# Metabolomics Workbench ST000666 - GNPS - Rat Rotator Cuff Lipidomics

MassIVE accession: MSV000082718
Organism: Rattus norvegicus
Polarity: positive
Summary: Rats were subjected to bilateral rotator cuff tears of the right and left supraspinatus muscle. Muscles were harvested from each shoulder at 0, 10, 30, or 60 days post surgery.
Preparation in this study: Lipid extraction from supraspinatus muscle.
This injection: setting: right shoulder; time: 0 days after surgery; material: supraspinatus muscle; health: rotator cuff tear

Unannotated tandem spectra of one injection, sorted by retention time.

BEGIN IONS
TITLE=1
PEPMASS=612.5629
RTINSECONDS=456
195.036 19
237.084 15
239.238 21
245.225 19
257.250 15
262.253 23
263.237 39
264.241 36
265.243 25
311.257 22
313.274 550
314.277 379
315.280 214
337.274 190
338.278 251
339.280 248
340.290 22
355.067 12
357.071 25
501.461 11
574.556 36
575.500 379
575.682 16
576.503 65
577.511 999
592.563 19
593.509 143
593.594 11
595.519 67
END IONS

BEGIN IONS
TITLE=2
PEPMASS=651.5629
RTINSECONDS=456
59.063 115
262.251 18
263.240 25
264.269 70
265.273 14
311.240 16
313.274 235
313.295 18
314.257 18
314.277 204
315.279 148
319.214 16
337.276 123
338.277 185
339.284 184
353.270 17
354.271 29
574.511 26
575.499 149
576.495 16
576.512 40
577.509 999
593.508 100
595.528 24
612.169 22
612.180 27
612.547 451
630.630 33
631.396 17
631.444 35
631.470 229
631.510 55
631.543 17
631.567 121
631.594 54
631.627 141
END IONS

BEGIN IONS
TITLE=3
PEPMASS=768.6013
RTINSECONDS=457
184.073 245
341.305 25
478.329 16
563.539 10
605.551 39
627.537 199
686.441 16
704.562 26
709.516 73
746.607 999
END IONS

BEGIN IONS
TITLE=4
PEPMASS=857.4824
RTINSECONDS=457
116.968 13
184.074 8
195.036 591
341.306 7
627.535 97
686.444 7
709.515 32
746.607 176
768.580 221
857.484 999
END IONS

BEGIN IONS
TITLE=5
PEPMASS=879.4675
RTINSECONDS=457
195.036 487
217.018 45
627.534 35
685.437 345
746.612 59
768.582 93
819.541 49
854.792 10
857.484 999
879.464 360
END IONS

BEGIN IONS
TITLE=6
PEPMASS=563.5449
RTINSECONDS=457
135.117 16
149.132 11
163.112 35
165.091 157
175.108 13
177.090 36
187.111 24
191.107 50
205.122 32
215.148 10
219.138 20
233.154 15
247.171 11
264.268 43
265.271 48
283.274 15
289.217 13
303.235 14
307.302 50
317.255 13
331.260 16
359.296 14
371.055 19
383.359 10
401.341 32
429.374 999
545.537 30
563.543 515
END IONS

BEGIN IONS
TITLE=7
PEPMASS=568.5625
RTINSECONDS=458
165.090 70
177.099 10
205.122 30
219.140 35
247.248 20
253.271 19
264.267 78
265.270 109
265.288 15
266.286 58
278.287 21
279.303 10
282.277 18
284.295 71
289.212 12
302.304 14
307.301 86
310.333 11
371.054 30
411.355 36
429.373 785
545.546 18
550.559 107
550.585 11
561.732 15
561.801 22
563.535 999
568.565 237
END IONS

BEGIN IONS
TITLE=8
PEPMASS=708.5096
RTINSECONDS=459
145.104 16
149.132 13
159.116 16
161.133 16
173.131 18
185.132 16
187.152 15
201.165 41
213.166 20
215.181 45
217.196 15
225.164 14
265.255 12
295.243 59
313.255 174
315.276 23
337.274 64
339.290 708
387.290 529
389.305 39
405.298 14
495.263 46
551.331 87
559.445 19
567.560 46
577.510 16
607.391 74
641.514 261
651.535 393
663.456 219
666.467 25
666.509 28
669.545 788
686.443 338
686.573 999
708.510 350
END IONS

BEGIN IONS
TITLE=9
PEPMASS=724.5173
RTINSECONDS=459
59.062 58
184.083 22
295.244 68
313.254 140
316.282 33
337.282 69
339.290 405
361.276 21
387.290 421
439.199 63
495.265 266
496.274 54
551.331 209
552.332 123
567.571 133
607.388 310
608.394 151
608.415 60
641.516 210
642.513 180
651.538 435
663.453 547
664.456 923
664.510 63
666.467 50
666.514 42
666.575 53
669.546 625
686.439 391
686.522 29
686.574 999
708.512 666
708.568 91
708.601 73
708.653 41
724.519 938
END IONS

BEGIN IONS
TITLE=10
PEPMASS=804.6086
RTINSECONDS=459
184.073 282
185.077 55
322.347 29
335.330 37
339.288 42
385.275 999
387.286 38
420.323 558
494.359 31
495.264 38
496.269 38
508.284 54
551.328 40
599.502 30
607.394 71
608.398 69
621.491 105
641.515 45
642.514 41
651.529 50
663.457 80
663.571 205
664.455 243
669.543 101
683.499 138
685.436 155
686.437 51
686.576 161
708.504 48
708.528 33
724.515 249
726.542 791
745.479 114
746.604 489
761.536 81
768.527 31
END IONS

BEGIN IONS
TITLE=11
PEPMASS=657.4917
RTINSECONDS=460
602.522 285
641.511 17
642.515 999
657.485 108
END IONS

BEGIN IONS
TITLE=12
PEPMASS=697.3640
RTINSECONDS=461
313.258 59
323.327 26
323.357 22
339.289 73
340.003 15
340.023 11
379.280 62
379.307 18
380.288 60
380.312 12
387.296 52
600.491 40
600.507 58
602.499 23
602.522 67
602.544 49
602.575 15
617.172 25
641.519 16
642.513 857
642.562 10
651.541 38
651.565 16
657.352 10
657.462 39
657.491 176
657.556 16
657.591 10
659.629 21
660.527 16
660.549 37
669.425 11
669.547 999
677.577 866
677.669 21
697.369 278
END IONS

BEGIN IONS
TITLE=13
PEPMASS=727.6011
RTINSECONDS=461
59.063 148
164.007 36
313.249 37
338.276 26
339.293 97
379.277 65
379.297 21
380.289 76
387.290 35
425.307 29
586.527 26
599.476 26
600.522 52
602.528 134
602.583 43
617.183 84
642.516 943
651.523 67
657.412 27
657.452 27
657.484 151
657.511 68
657.547 18
669.546 999
669.582 126
677.423 37
677.476 55
677.520 157
677.580 784
677.627 41
684.498 69
686.430 37
697.365 573
697.438 19
697.469 93
727.603 173
END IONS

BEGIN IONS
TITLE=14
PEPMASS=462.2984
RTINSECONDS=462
139.073 59
149.133 36
151.144 12
163.148 51
165.053 26
189.126 55
191.181 14
217.117 44
217.126 15
219.209 44
289.286 220
307.294 166
445.297 21
445.369 852
462.300 999
END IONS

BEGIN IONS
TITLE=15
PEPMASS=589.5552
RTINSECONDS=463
55.060 7
57.073 9
67.056 7
69.035 7
79.055 12
83.087 10
93.068 14
109.103 7
135.116 19
149.134 9
161.132 8
203.122 8
247.243 9
252.267 32
264.268 183
265.254 13
282.276 26
282.297 7
289.288 29
298.307 16
307.299 99
359.022 8
417.365 6
427.353 11
429.084 9
444.281 12
445.129 12
445.364 92
462.262 6
462.297 172
544.545 7
544.564 10
562.490 10
562.555 337
571.552 45
589.551 999
END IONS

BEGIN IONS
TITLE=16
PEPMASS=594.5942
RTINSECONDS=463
59.063 53
149.133 21
247.246 35
264.271 111
265.253 29
282.280 32
289.290 23
307.299 253
445.353 39
445.376 14
462.297 120
544.536 26
562.555 201
571.544 38
576.502 13
589.552 999
589.991 18
594.586 77
END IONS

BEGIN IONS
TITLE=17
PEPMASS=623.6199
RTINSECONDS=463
59.062 53
252.271 143
264.268 532
282.278 73
307.301 18
313.272 21
314.279 49
339.290 22
342.311 25
356.361 29
364.295 26
462.300 82
525.221 35
528.481 35
544.521 16
546.495 34
559.544 16
562.556 87
565.563 16
589.450 16
589.521 60
589.558 385
590.586 59
594.367 21
594.581 19
600.618 17
602.499 18
602.524 263
602.587 286
602.620 19
620.344 25
620.415 17
620.534 500
620.597 999
621.406 21
623.621 205
END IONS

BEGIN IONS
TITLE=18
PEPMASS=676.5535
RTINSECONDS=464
263.238 42
264.268 123
309.279 143
311.296 170
338.273 55
366.312 44
379.283 300
381.298 46
383.140 58
384.139 42
439.196 58
440.208 166
495.264 155
496.268 334
551.326 60
552.331 336
589.530 64
589.555 129
599.507 125
602.526 125
602.584 141
608.399 393
616.177 150
620.523 106
620.551 102
620.597 384
623.617 180
629.544 92
646.597 46
646.617 77
647.541 122
659.525 69
664.456 999
664.578 146
664.620 669
676.550 575
END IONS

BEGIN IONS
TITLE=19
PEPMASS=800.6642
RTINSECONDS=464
184.073 999
185.074 15
252.266 10
264.268 67
586.593 13
590.589 25
602.587 119
604.600 11
620.595 159
638.614 15
769.658 42
782.651 401
787.668 752
800.664 528
END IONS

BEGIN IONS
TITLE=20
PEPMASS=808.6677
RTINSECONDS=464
184.073 542
185.076 28
252.268 52
264.267 281
282.284 21
356.348 12
416.326 13
417.332 16
590.588 63
602.586 388
603.539 25
604.599 35
616.599 22
620.598 324
625.516 68
628.601 199
630.624 35
638.607 34
646.613 68
659.589 30
667.595 63
749.504 55
750.627 39
769.659 22
782.649 957
787.600 40
787.670 589
798.136 14
799.697 21
800.570 81
800.664 999
806.020 12
806.106 16
808.664 912
END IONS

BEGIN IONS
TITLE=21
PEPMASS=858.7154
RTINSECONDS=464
184.073 134
195.036 19
681.581 75
763.590 12
782.653 12
795.684 33
800.626 28
809.644 43
813.682 395
820.045 12
822.524 11
822.640 999
835.666 46
858.710 241
END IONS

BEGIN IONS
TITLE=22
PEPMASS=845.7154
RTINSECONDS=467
184.072 214
339.289 20
365.306 23
367.321 13
392.293 11
418.309 15
615.569 21
756.588 232
769.664 11
786.599 33
787.599 121
787.669 999
845.718 181
END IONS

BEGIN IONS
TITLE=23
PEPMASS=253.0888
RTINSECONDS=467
59.064 427
88.937 26
116.968 405
134.978 35
152.989 24
195.036 999
253.089 64
END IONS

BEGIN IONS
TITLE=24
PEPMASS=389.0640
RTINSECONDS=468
116.968 111
134.978 17
152.989 15
195.036 999
329.007 17
371.055 192
389.066 50
END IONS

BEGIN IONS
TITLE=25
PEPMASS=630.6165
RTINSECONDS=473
264.269 83
282.282 17
313.275 102
551.501 31
591.497 999
612.611 21
630.618 226
END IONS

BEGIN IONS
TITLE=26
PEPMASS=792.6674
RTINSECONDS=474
184.073 76
185.075 16
186.077 5
252.270 8
264.268 123
282.281 8
311.296 18
574.588 6
586.593 17
588.611 7
591.497 61
604.601 10
612.605 41
614.621 10
625.519 16
630.619 44
649.484 6
651.536 182
696.467 14
696.651 101
734.562 6
766.573 85
766.656 269
790.047 7
790.165 5
792.667 999
END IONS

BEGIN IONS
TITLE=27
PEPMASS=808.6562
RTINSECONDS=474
184.073 222
185.076 13
262.252 54
264.268 105
282.278 11
384.384 10
591.500 27
600.619 13
612.611 63
614.626 22
625.516 62
628.599 115
630.617 61
646.615 34
651.534 247
667.599 128
696.660 39
749.506 85
766.527 11
766.577 29
766.659 131
792.468 10
792.551 114
792.671 999
806.073 13
808.658 602
END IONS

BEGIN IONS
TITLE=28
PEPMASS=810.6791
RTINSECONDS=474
184.073 486
262.252 31
264.269 110
612.608 76
616.176 39
616.566 36
625.516 50
627.534 46
627.590 79
628.600 55
630.617 314
648.630 46
651.538 37
667.605 56
669.603 19
749.511 61
751.521 33
751.581 162
766.658 24
792.569 34
792.672 805
808.036 27
808.592 999
END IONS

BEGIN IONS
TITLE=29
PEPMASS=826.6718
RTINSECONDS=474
184.073 172
262.252 23
264.270 67
605.565 19
612.610 25
616.176 22
616.564 12
627.534 34
627.586 65
628.604 29
630.615 97
646.614 54
751.526 35
751.576 102
792.673 175
808.585 55
808.662 170
810.606 999
826.660 325
END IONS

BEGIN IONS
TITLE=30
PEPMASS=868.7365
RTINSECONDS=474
59.063 14
184.073 159
264.269 13
604.600 17
630.620 21
649.518 20
766.652 13
773.508 15
783.568 13
784.586 78
792.668 45
810.602 228
810.679 12
826.667 18
832.595 131
832.665 664
842.563 24
842.663 999
868.734 572
END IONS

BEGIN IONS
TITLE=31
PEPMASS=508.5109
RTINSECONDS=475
165.091 10
192.113 11
195.035 999
237.083 983
298.310 18
371.064 10
431.108 61
431.383 25
508.509 385
END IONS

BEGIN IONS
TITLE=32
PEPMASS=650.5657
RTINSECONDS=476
135.116 12
149.132 13
239.238 42
247.243 27
257.249 56
262.255 10
263.253 10
265.254 52
312.296 10
313.275 899
337.276 29
339.291 868
353.306 29
577.521 999
615.538 101
632.625 34
633.549 12
END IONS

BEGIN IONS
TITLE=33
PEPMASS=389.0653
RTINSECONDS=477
116.968 141
134.979 24
152.989 20
195.036 999
329.008 18
339.290 274
371.055 215
389.065 60
END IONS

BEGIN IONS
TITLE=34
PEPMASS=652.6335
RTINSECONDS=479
59.063 32
239.236 28
245.225 32
252.269 29
263.237 111
264.268 143
282.278 19
313.273 13
337.273 14
353.266 19
355.285 793
379.284 999
381.301 35
407.315 136
547.473 118
575.503 543
604.610 39
615.565 17
616.600 121
617.187 15
617.511 737
633.488 145
633.589 12
634.489 130
634.612 496
635.526 31
650.488 24
652.627 195
END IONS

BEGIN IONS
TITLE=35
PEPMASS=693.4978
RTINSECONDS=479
59.063 64
203.177 36
297.256 79
313.276 45
315.269 130
321.209 168
339.220 63
339.289 602
341.306 168
342.312 39
355.069 37
360.031 46
361.023 43
377.239 53
385.274 43
387.286 40
389.304 446
430.093 35
431.085 144
433.080 58
575.497 47
633.476 371
651.534 66
652.552 92
653.550 846
653.605 48
669.546 55
671.562 883
686.203 400
686.433 43
686.537 52
686.571 165
688.199 487
688.516 36
688.587 999
688.651 57
END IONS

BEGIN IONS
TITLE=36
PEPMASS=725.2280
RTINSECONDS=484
59.063 18
221.087 13
225.043 22
239.094 27
285.011 22
299.063 28
341.021 47
355.069 105
359.030 156
400.983 22
418.997 15
429.088 265
475.006 11
489.052 11
643.528 15
645.548 11
659.499 12
665.005 31
679.575 55
683.537 16
684.202 999
684.525 12
725.231 70
END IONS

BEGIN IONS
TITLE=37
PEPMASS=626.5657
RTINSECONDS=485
165.162 10
257.255 14
264.269 58
267.269 13
271.259 13
285.278 27
299.261 109
313.244 20
313.275 453
326.269 20
327.290 785
339.289 282
340.232 13
341.265 24
341.305 999
353.310 46
367.328 40
563.731 11
565.476 12
565.521 900
583.497 19
583.544 19
591.533 642
596.152 11
600.349 16
600.416 11
600.459 11
600.510 69
600.553 192
600.610 55
600.647 30
609.543 80
626.573 375
END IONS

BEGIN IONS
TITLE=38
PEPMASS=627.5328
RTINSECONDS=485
238.999 17
239.239 7
247.247 8
253.249 8
264.269 18
265.255 9
267.267 12
268.262 11
299.257 37
313.273 142
327.289 387
328.300 49
338.228 8
339.291 245
340.291 56
341.305 301
343.276 6
353.309 36
354.309 16
367.312 8
367.334 22
383.314 7
565.519 341
565.564 12
583.530 23
591.534 514
591.607 8
592.541 164
600.502 31
600.555 91
600.612 25
608.577 11
608.620 6
609.550 58
610.551 22
627.539 999
END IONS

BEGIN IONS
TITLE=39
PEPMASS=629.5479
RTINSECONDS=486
250.253 17
252.268 17
262.254 214
263.256 43
264.240 5
264.269 175
265.272 33
280.264 35
281.271 5
282.281 23
287.240 8
313.252 13
327.284 8
328.290 10
339.290 11
341.305 13
342.304 6
387.286 19
565.518 16
573.514 7
591.530 18
591.560 6
592.541 17
593.542 7
598.593 17
610.595 62
611.542 11
611.593 28
626.557 8
626.585 9
627.546 108
627.613 8
629.552 999
END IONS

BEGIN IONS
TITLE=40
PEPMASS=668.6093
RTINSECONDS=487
264.268 41
265.267 25
282.276 26
283.262 16
300.288 19
311.295 465
312.298 234
313.303 27
318.295 20
337.274 33
338.279 33
339.284 52
340.284 15
341.295 22
367.321 56
368.325 64
369.326 45
629.548 141
630.625 18
631.561 155
631.600 46
632.553 86
632.619 42
633.565 36
647.566 41
648.616 23
648.639 23
649.573 54
649.629 119
650.576 30
650.639 130
664.588 59
665.434 15
666.486 27
666.555 26
666.642 999
END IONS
